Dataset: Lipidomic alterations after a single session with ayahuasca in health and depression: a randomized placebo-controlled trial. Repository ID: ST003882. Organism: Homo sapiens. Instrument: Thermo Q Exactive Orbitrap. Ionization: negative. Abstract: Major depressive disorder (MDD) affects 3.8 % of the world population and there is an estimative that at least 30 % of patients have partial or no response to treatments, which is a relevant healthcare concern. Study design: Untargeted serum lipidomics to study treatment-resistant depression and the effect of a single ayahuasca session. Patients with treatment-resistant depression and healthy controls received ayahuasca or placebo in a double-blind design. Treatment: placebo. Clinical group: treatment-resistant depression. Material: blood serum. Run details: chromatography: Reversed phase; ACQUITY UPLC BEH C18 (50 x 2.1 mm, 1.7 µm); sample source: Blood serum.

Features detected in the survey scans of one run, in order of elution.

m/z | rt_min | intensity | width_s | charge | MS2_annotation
230.0281 | 13.29 | 6.5e5 | 11 | - |
545.0154 | 13.30 | 1.8e6 | 19 | - |
301.9806 | 13.30 | 1.4e6 | 23 | - |
451.2918 | 13.30 | 1.3e6 | 18 | - |
227.0530 | 13.30 | 7.9e5 | 11 | - |
356.9648 | 13.31 | 2.1e6 | 22 | - |
627.0185 | 13.31 | 7.4e5 | 14 | - |
258.9842 | 13.32 | 4.4e5 | 13 | - |
141.0215 | 13.32 | 4.3e5 | 19 | - |
385.0021 | 13.32 | 4.2e5 | 18 | - |
232.9246 | 13.33 | 5.4e5 | 15 | - |
574.9659 | 13.33 | 4.9e5 | 12 | - |
358.9616 | 13.34 | 7.0e5 | 19 | - |
141.0112 | 13.34 | 5.4e5 | 11 | - |
596.9571 | 13.34 | 4.9e5 | 18 | - |
541.9729 | 13.34 | 4.5e5 | 18 | - |
381.0092 | 13.36 | 1.1e7 | 23 | 1 |
463.0125 | 13.36 | 4.2e6 | 21 | - |
352.9291 | 13.36 | 1.3e6 | 12 | - |
448.9967 | 13.36 | 1.3e6 | 14 | - |
558.9882 | 13.36 | 4.5e5 | 12 | - |
452.2943 | 13.36 | 4.4e5 | 14 | - |
192.9585 | 13.37 | 6.9e6 | 37 | 1 |
176.9810 | 13.37 | 1.0e6 | 48 | - |
530.9998 | 13.37 | 5.8e5 | 12 | - |
818.5917 | 13.37 | 5.2e5 | 13 | 1 |
178.9782 | 13.37 | 4.7e5 | 51 | - |
373.0104 | 13.37 | 4.5e5 | 13 | - |
318.9952 | 13.37 | 4.3e5 | 16 | - |
127.0013 | 13.38 | 3.3e6 | 17 | - |
514.9540 | 13.38 | 7.0e5 | 14 | - |
269.0131 | 13.38 | 6.7e5 | 11 | - |
213.0256 | 13.38 | 6.0e5 | 9 | - |
291.0077 | 13.38 | 5.7e5 | 14 | - |
309.0318 | 13.38 | 4.7e5 | 26 | - |
688.9886 | 13.38 | 4.4e5 | 11 | - |
236.9922 | 13.39 | 3.1e6 | 16 | 1 |
284.9905 | 13.39 | 3.0e6 | 13 | 1 |
432.9507 | 13.39 | 1.1e6 | 18 | - |
254.9488 | 13.39 | 1.1e6 | 14 | - |
606.9860 | 13.39 | 9.5e5 | 9 | - |
400.9984 | 13.39 | 8.9e5 | 17 | - |
447.0349 | 13.39 | 6.5e5 | 17 | - |
428.9150 | 13.39 | 5.0e5 | 10 | - |
434.9321 | 13.39 | 4.9e5 | 12 | - |
141.0114 | 13.39 | 4.4e5 | 9 | - |
366.9934 | 13.40 | 2.3e6 | 14 | 1 |
394.9813 | 13.40 | 7.6e5 | 10 | - |
396.9830 | 13.40 | 6.1e5 | 17 | - |
270.9261 | 13.40 | 4.9e5 | 17 | - |
216.9194 | 13.40 | 4.3e5 | 16 | - |
202.9874 | 13.42 | 1.0e7 | 24 | 1 |
442.9797 | 13.42 | 2.0e6 | 11 | - |
524.9825 | 13.42 | 1.6e6 | 10 | - |
476.9845 | 13.43 | 1.7e6 | 12 | 1 |
187.0098 | 13.43 | 1.7e6 | 16 | - |
350.9476 | 13.43 | 1.5e6 | 18 | 1 |
600.9691 | 13.43 | 8.8e5 | 9 | - |
459.9700 | 13.43 | 6.1e5 | 19 | - |
682.9718 | 13.43 | 4.8e5 | 12 | - |
360.9766 | 13.44 | 2.6e6 | 14 | 1 |
703.0046 | 13.44 | 9.2e5 | 17 | - |
524.0228 | 13.44 | 5.0e5 | 9 | - |
738.9597 | 13.44 | 4.7e5 | 9 | - |
621.0016 | 13.45 | 2.3e6 | 19 | 1 |
217.0389 | 13.45 | 1.9e6 | 28 | - |
344.9990 | 13.45 | 1.1e6 | 11 | 1 |
605.0240 | 13.45 | 5.9e5 | 12 | - |
283.0286 | 13.47 | 6.3e6 | 20 | 1 |
441.0178 | 13.47 | 3.5e6 | 12 | 1 |
377.9666 | 13.47 | 9.5e5 | 14 | - |
533.9850 | 13.47 | 9.1e5 | 15 | - |
334.9702 | 13.47 | 7.2e5 | 12 | - |
656.9549 | 13.47 | 7.0e5 | 9 | 1 |
574.9512 | 13.47 | 6.9e5 | 9 | - |
352.9446 | 13.47 | 5.3e5 | 12 | - |
174.9924 | 13.47 | 5.3e5 | 7 | - |
238.9894 | 13.47 | 4.9e5 | 16 | - |
427.0022 | 13.47 | 4.6e5 | 12 | - |
203.9827 | 13.47 | 4.6e5 | 21 | - |
672.9354 | 13.47 | 4.6e5 | 12 | - |
754.9371 | 13.47 | 4.2e5 | 11 | - |
299.0061 | 13.48 | 3.2e7 | 26 | 1 |
456.9954 | 13.48 | 1.5e7 | 15 | 1 |
538.9985 | 13.48 | 6.1e6 | 14 | 1 |
614.9845 | 13.48 | 5.0e6 | 14 | 1 |
378.9851 | 13.48 | 1.8e6 | 15 | - |
365.0315 | 13.48 | 1.3e6 | 21 | - |
568.9481 | 13.48 | 1.2e6 | 12 | 1 |
460.9885 | 13.48 | 8.2e5 | 15 | - |
302.9990 | 13.48 | 8.1e5 | 23 | - |
501.0263 | 13.48 | 7.3e5 | 8 | 1 |
478.9846 | 13.48 | 6.7e5 | 15 | - |
379.0035 | 13.48 | 6.4e5 | 10 | - |
854.9774 | 13.48 | 5.6e5 | 14 | - |
472.9693 | 13.48 | 5.5e5 | 12 | - |
217.0029 | 13.49 | 2.2e8 | 28 | 1 |
201.0255 | 13.49 | 3.9e7 | 26 | 1 |
374.9921 | 13.49 | 3.5e7 | 17 | 1 |
359.0147 | 13.49 | 1.2e7 | 15 | 1 |
220.9958 | 13.49 | 4.9e6 | 26 | 1 |
517.0037 | 13.49 | 3.1e6 | 13 | 1 |
696.9877 | 13.49 | 2.5e6 | 14 | 1 |
523.0208 | 13.49 | 1.7e6 | 12 | - |
772.9735 | 13.49 | 1.2e6 | 13 | 1 |
343.0371 | 13.49 | 1.1e6 | 17 | 1 |
681.0101 | 13.49 | 8.5e5 | 12 | - |
674.9931 | 13.49 | 7.4e5 | 12 | 1 |
314.9802 | 13.49 | 5.7e5 | 19 | - |
536.9744 | 13.49 | 5.5e5 | 11 | - |
224.9927 | 13.49 | 5.3e5 | 21 | - |
590.9392 | 13.49 | 4.9e5 | 9 | - |
814.9437 | 13.49 | 4.4e5 | 10 | - |
618.9770 | 13.49 | 4.4e5 | 9 | - |
518.9657 | 13.49 | 4.3e5 | 12 | - |
532.9814 | 13.50 | 5.9e6 | 14 | - |
690.9707 | 13.50 | 1.1e6 | 13 | - |
778.9910 | 13.50 | 8.2e5 | 12 | 1 |
599.0070 | 13.51 | 1.5e6 | 13 | 1 |
443.0145 | 13.51 | 5.9e5 | 12 | - |
756.9960 | 13.51 | 5.6e5 | 12 | 1 |
264.9460 | 13.53 | 4.3e5 | 17 | - |
219.0070 | 13.54 | 2.4e6 | 27 | - |
203.0296 | 13.54 | 7.1e5 | 21 | - |
216.9943 | 13.56 | 1.0e6 | 18 | - |
129.0557 | 13.56 | 8.3e5 | 10 | - | C6H9O3-
218.9991 | 13.60 | 1.5e6 | 27 | - |
217.0895 | 13.65 | 5.0e5 | 20 | - |
134.8650 | 13.68 | 5.1e5 | 16 | - |
132.8678 | 13.71 | 8.6e5 | 15 | - |
276.9312 | 13.77 | 8.1e5 | 5 | - |
254.9492 | 13.78 | 8.7e5 | 7 | - |
194.9280 | 13.78 | 8.2e5 | 5 | - |
200.9451 | 13.78 | 4.7e5 | 7 | - |
146.9659 | 13.81 | 1.3e7 | 13 | - |
